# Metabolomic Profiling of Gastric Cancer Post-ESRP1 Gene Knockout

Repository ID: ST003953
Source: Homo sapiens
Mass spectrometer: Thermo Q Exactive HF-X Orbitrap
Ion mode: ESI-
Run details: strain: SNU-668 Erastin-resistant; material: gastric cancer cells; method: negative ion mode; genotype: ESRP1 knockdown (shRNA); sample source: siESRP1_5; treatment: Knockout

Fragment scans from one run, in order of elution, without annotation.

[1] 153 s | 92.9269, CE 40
mz,intensity
92.9272,100

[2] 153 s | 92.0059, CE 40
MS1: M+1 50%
mz,intensity
91.8059,100

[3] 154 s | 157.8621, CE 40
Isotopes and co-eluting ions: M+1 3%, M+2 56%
mz,intensity
130.9827,100
102.9877,29
114.9878,19
86.9927,18
157.8622,14
125.8723,13
70.9979,10
131.9834,7
127.8690,5

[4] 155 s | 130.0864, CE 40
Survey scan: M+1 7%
mz,intensity
130.0865,100
102.9874,28
88.0401,8

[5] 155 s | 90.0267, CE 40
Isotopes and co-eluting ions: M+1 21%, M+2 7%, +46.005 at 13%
mz,intensity
90.0269,100
61.3887,10

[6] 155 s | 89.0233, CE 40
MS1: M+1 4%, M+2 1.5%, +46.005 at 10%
mz,intensity
89.0233,100
71.0129,2
87.0075,2

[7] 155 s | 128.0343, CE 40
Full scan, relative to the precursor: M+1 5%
mz,intensity
128.0339,100
88.0397,17
70.1826,11

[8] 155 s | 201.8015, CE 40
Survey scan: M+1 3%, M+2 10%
mz,intensity
164.8352,100
201.8012,78
156.9982,40
129.0035,40
166.8327,32
123.8765,11
164.8052,8
89.0232,5
164.8662,4
157.1344,4

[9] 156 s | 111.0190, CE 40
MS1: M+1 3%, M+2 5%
mz,intensity
111.0193,100
68.9946,19
59.9211,15

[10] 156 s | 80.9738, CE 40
mz,intensity
72.7808,100
51.8743,99

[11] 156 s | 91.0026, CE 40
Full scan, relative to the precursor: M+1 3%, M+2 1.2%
mz,intensity
58.8260,100

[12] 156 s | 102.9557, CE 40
mz,intensity
97.6350,100

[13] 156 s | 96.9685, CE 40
mz,intensity
78.9579,100
79.9564,8

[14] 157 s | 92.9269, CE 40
mz,intensity
92.9271,100
65.4032,20
72.6139,20
69.4986,19

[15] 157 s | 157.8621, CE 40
mz,intensity
130.9826,100
102.9877,30
86.9928,22
114.9876,18
157.8621,14
125.8722,11
70.9976,11
131.9840,7
127.8689,5

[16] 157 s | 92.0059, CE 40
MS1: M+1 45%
mz,intensity
56.6821,100
67.3535,84

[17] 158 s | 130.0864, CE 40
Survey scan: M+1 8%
mz,intensity
130.0865,100
102.9881,24
89.6517,5

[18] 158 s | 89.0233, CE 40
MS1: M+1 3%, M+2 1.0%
mz,intensity
89.0233,100
87.0075,2
71.0129,2

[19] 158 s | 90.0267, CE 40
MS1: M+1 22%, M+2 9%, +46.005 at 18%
mz,intensity
90.0265,100
66.6191,13
80.0426,12

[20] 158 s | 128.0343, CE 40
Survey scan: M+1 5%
mz,intensity
128.0340,100
127.8705,43

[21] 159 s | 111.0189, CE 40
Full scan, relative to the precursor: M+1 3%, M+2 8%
mz,intensity
111.0187,100
80.0607,20
72.3789,19
75.7184,19
51.4266,18

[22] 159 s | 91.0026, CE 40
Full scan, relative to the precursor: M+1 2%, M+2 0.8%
mz,intensity
80.5684,100

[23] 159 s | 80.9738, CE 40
mz,intensity
59.8678,100
53.4338,88

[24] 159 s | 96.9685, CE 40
mz,intensity
78.9579,100
79.9561,8

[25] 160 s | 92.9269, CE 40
mz,intensity
92.9273,100
62.4409,17

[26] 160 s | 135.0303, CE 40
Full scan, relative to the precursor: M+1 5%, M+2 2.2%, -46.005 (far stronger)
mz,intensity
135.0300,100
92.0243,83

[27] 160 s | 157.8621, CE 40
mz,intensity
130.9826,100
102.9875,33
86.9927,21
114.9875,19
157.8618,15
125.8717,12
70.9978,11
131.9841,7
127.8696,5

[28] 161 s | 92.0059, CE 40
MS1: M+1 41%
mz,intensity
51.4410,100

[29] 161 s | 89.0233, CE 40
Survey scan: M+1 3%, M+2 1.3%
mz,intensity
89.0233,100
71.0128,2
87.0077,2

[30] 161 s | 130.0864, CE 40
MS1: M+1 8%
mz,intensity
130.0864,100
102.9875,18

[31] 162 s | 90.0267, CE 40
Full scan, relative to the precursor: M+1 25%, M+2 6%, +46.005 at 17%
mz,intensity
90.0269,100
53.7302,12
53.9208,12

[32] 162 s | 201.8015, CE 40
mz,intensity
164.8354,100
201.8017,82
156.9982,39
166.8322,35
129.0027,27
123.8758,9
89.0232,7
157.1329,7
164.8049,7
135.0292,5
165.8362,5

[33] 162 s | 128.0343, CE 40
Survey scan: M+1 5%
mz,intensity
128.0347,100
88.0385,14
60.9147,13
58.0279,11

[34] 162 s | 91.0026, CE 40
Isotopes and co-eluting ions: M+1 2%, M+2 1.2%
mz,intensity
52.0546,100

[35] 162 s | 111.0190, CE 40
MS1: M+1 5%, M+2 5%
mz,intensity
111.0190,100

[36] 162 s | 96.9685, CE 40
mz,intensity
78.9579,100
79.9559,10

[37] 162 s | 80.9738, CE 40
mz,intensity
50.9756,100

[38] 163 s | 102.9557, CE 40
mz,intensity
57.0332,100
56.3703,98
74.7569,93
80.6958,83

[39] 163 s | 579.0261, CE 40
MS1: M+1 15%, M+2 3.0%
mz,intensity
78.9579,100
158.9243,78
402.9897,59
579.0289,57
323.0281,42
96.9681,27
111.0183,25
254.9901,20
272.9572,15
307.6646,10
91.8607,8

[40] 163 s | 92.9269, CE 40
mz,intensity
92.9270,100
66.6884,22
81.4723,20
77.9125,18

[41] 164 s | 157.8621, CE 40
mz,intensity
130.9826,100
102.9876,39
86.9927,17
114.9874,15
157.8624,14
125.8724,11
70.9976,7
131.9836,6

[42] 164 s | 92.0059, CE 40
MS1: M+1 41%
mz,intensity
60.7759,100
60.8952,98

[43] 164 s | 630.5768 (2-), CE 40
mz,intensity
111.0185,100
210.9998,80
134.0463,69
165.0754,61
102.3095,60
448.7243,58
464.4710,57

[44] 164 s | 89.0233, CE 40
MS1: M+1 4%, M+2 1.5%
mz,intensity
89.0233,100
71.0127,3
87.0079,2

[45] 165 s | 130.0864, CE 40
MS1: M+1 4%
mz,intensity
130.0864,100
102.9877,26
111.0418,6

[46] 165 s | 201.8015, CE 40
mz,intensity
164.8355,100
201.8013,70
156.9982,36
166.8326,35
129.0029,32
164.8054,7
123.8768,5
175.0080,5

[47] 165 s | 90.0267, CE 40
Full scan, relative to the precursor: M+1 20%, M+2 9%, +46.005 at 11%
mz,intensity
90.0267,100
61.3621,12

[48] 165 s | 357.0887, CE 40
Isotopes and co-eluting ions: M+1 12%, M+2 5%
mz,intensity
78.9580,100
357.0891,79
96.9686,32
268.0444,6

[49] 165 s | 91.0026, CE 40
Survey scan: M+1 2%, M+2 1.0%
mz,intensity
60.8875,100

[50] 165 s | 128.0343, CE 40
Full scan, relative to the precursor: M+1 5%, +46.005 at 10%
mz,intensity
128.0341,100
88.0398,15
62.3643,13
86.3149,12
54.3537,10

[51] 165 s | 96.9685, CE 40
mz,intensity
78.9579,100
79.9562,9

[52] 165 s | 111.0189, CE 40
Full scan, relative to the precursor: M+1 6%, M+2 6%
mz,intensity
111.0191,100
68.9945,20
80.0640,16

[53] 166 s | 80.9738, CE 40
mz,intensity
65.5509,100

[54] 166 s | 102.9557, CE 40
mz,intensity
61.5716,100
79.0427,90
86.4840,89
86.8742,86

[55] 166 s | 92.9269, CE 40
mz,intensity
92.9274,100
60.6255,15

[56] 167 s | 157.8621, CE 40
mz,intensity
130.9826,100
102.9876,32
114.9876,18
86.9926,17
157.8625,13
70.9979,12
125.8722,9
131.9841,6

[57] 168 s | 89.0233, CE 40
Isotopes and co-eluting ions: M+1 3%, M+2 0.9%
mz,intensity
89.0233,100
71.0126,3
87.0075,2

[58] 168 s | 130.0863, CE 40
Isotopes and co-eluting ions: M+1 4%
mz,intensity
130.0862,100
102.9880,15
103.1164,5
88.0398,5

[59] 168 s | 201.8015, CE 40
mz,intensity
164.8354,100
201.8015,72
166.8325,38
156.9989,33
129.0032,27
123.8771,9
164.8669,7
89.0235,6
114.9886,4
129.0631,4

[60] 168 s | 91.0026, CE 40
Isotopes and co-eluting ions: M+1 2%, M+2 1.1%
mz,intensity
88.4972,100
55.0443,82

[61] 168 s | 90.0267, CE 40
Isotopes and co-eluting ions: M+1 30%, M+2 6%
mz,intensity
90.0265,100
50.7860,15
75.7409,11

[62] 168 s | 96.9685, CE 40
mz,intensity
78.9580,100
79.9558,8

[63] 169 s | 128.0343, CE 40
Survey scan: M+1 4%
mz,intensity
128.0336,100
88.0383,21
50.5719,13

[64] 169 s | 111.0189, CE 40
mz,intensity
111.0193,100
70.1793,18

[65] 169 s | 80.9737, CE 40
mz,intensity
56.0133,100
63.0557,78

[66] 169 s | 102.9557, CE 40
mz,intensity
80.1309,100
65.4848,95
59.5997,89

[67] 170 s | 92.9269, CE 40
mz,intensity
92.9269,100
57.8066,20
53.4170,20

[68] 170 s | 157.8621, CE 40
mz,intensity
130.9826,100
102.9876,31
114.9876,18
86.9928,18
157.8622,12
70.9979,11
125.8723,9
131.9837,6

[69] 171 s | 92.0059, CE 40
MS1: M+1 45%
mz,intensity
57.4053,100

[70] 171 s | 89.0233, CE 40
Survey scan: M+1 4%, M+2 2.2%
mz,intensity
89.0233,100
71.0125,2
87.0077,2

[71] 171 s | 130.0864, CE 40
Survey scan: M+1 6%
mz,intensity
130.0862,100
102.9870,19
85.0646,5

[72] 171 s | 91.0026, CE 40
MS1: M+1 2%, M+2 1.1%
mz,intensity
61.1043,100
71.5276,92

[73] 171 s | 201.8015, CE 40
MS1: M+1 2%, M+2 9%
mz,intensity
164.8354,100
201.8018,70
166.8328,37
156.9984,37
129.0033,32
123.8773,7
164.8666,5
158.0005,4

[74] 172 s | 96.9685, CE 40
mz,intensity
78.9580,100
79.9565,9

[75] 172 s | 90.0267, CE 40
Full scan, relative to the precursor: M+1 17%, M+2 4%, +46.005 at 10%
mz,intensity
90.0268,100

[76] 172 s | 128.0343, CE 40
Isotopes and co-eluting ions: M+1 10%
mz,intensity
128.0343,100
80.1347,17
80.1244,12
73.7506,12

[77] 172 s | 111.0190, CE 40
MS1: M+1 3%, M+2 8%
mz,intensity
111.0189,100
110.9256,23

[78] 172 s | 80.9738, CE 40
mz,intensity
64.4470,100

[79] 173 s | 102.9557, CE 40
mz,intensity
57.0339,100
68.6163,91

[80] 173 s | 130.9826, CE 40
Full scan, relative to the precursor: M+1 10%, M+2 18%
mz,intensity
102.9872,100
115.9189,93
118.0555,31

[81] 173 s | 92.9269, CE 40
mz,intensity
92.9273,100
51.3260,20

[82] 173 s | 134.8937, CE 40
mz,intensity
134.8936,100
92.0243,88
99.9239,5
65.0134,5
84.0637,4

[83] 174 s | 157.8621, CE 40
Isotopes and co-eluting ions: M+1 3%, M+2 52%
mz,intensity
130.9826,100
102.9877,34
86.9929,21
114.9876,19
157.8622,12
70.9978,10
125.8718,9
131.9836,7
127.8689,4

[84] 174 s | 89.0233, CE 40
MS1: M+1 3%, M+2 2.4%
mz,intensity
89.0233,100
71.0124,3
87.0080,2

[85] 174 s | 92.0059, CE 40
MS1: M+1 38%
mz,intensity
57.2779,100
51.2859,96

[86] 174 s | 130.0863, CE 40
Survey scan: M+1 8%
mz,intensity
130.0864,100
102.9879,25
88.0386,6
85.0640,5

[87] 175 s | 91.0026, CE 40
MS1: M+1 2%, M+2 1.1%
mz,intensity
75.0649,100
80.1472,92

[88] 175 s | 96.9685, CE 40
mz,intensity
78.9579,100
79.9560,11

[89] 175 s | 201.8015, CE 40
mz,intensity
164.8356,100
201.8014,76
166.8328,37
156.9987,32
129.0034,27
123.8777,9
164.8668,8
83.0238,4

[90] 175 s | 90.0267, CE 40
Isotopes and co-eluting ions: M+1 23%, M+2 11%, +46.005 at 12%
mz,intensity
90.0265,100
79.7133,13

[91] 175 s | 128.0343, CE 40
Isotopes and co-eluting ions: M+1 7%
mz,intensity
128.0343,100
88.0395,17
89.4585,11
